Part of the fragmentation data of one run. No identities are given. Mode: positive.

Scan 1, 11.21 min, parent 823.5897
strong (>30%): 117.091 175.134 186.123 233.176 447.291 467.309 496.331 505.332 563.377 621.419

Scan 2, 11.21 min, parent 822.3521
strong (>30%): 117.091 175.132 233.176 447.293 496.332 505.337 563.378 621.416 679.460 737.505

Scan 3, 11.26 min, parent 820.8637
strong (>30%): 117.091 175.133 233.176 447.295 505.335 525.347 563.377 583.394 621.416 679.461

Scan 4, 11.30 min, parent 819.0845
strong (>30%): 117.092 157.121 175.132 233.174
medium (5-30%): 447.294 467.309 496.329 563.372 621.414 737.495

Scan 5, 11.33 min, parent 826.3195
strong (>30%): 175.133 233.174 389.252 496.327 525.352 583.393 621.425 679.458 795.545 826.320

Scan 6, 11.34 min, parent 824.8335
strong (>30%): 117.091 175.133 186.124 233.176 467.310 496.330 525.347 621.419 670.456 737.505

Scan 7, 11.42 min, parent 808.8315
strong (>30%): 117.091 175.133 233.174 447.294 505.336 612.415 621.418 679.458 737.507 795.548

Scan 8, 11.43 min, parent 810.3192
strong (>30%): 117.091 175.133 233.176 447.292 554.370 563.377 583.393 679.466 737.504 795.545

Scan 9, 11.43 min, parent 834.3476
strong (>30%): 117.091 175.133 233.175 409.262 489.321 496.323 505.335 563.377 583.397 737.500

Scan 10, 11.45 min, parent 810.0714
strong (>30%): 117.091 175.132 233.174 389.252 438.288 447.292 554.371 612.410 737.501 795.546

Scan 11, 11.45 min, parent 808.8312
strong (>30%): 117.091 175.132 233.175 447.295 525.348 563.377 621.420 670.457 737.504 795.543

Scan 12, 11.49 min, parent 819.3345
strong (>30%): 115.074 117.091 157.125 175.133 233.175 291.215 447.295 505.337 563.380 679.457

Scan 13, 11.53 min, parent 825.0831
strong (>30%): 117.091 175.132 233.176 447.295 496.332 505.337 563.382 621.421 679.460 795.545

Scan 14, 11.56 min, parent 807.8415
strong (>30%): 117.090 175.132 233.176 389.251 447.298 505.336 554.379 563.382 737.504 795.549

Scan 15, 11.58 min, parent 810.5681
strong (>30%): 117.090 175.134 233.177 447.291 467.310 496.830 554.365 621.421 737.498 795.548

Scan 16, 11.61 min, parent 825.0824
strong (>30%): 117.091 175.133 233.175 438.288 447.293 496.328 505.337 554.371 563.377 621.417

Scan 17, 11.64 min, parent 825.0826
strong (>30%): 117.091 175.133 233.175 447.294 467.307 496.331 505.336 563.376 679.462 737.499

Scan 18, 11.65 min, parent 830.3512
strong (>30%): 115.074 117.092 175.133 233.176 505.339 554.373 826.567
medium (5-30%): 525.341 641.428 737.496

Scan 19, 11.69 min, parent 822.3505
strong (>30%): 117.090 175.133 233.175 447.293 505.334 563.376 621.416 679.459 737.503 795.543

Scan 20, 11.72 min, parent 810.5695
strong (>30%): 117.093 233.176 505.332 563.377 612.411 621.422 670.458 679.458 737.505 795.542

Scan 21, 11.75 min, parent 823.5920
strong (>30%): 117.090 175.133 186.125 233.174 438.286 447.295 505.335 563.377 621.419 679.459

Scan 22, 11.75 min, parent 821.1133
strong (>30%): 117.091 175.132 233.175 447.294 505.333 563.378 621.422 679.460 737.500 795.542

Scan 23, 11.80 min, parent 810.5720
strong (>30%): 117.090 233.173 447.295 505.334 525.356 670.463 679.461 728.492 737.499 795.548

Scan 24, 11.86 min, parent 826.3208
strong (>30%): 175.133 447.294 467.307 496.330 505.333 525.348 554.369 583.390 583.894 612.412

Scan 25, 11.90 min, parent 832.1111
strong (>30%): 117.091 175.133 233.176 447.292 563.375 621.421 737.498
medium (5-30%): 157.125 433.280 496.328

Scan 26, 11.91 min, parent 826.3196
strong (>30%): 117.091 186.124 389.250 438.288 467.309 496.330 505.334 525.350 795.539 826.318

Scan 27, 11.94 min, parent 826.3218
strong (>30%): 117.091 175.133 233.174 409.268 438.287 447.292 496.328 505.336 641.435 826.315

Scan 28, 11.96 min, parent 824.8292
strong (>30%): 117.091 175.132 233.175 438.286 447.293 496.328 505.336 554.371 563.377 679.458

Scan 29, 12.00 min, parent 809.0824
strong (>30%): 117.090 175.133 233.176 467.306 496.333 525.359 554.369 612.417 679.464 737.503

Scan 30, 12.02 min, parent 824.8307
strong (>30%): 175.133 233.175 438.287 447.296 496.330 505.338 525.350 554.372 583.392 612.413

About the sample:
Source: Mus musculus
Instrument: impact
Health: healthy
Method: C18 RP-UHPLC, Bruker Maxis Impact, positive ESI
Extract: methanol-water (1:1)
Material: caecum tissue
Data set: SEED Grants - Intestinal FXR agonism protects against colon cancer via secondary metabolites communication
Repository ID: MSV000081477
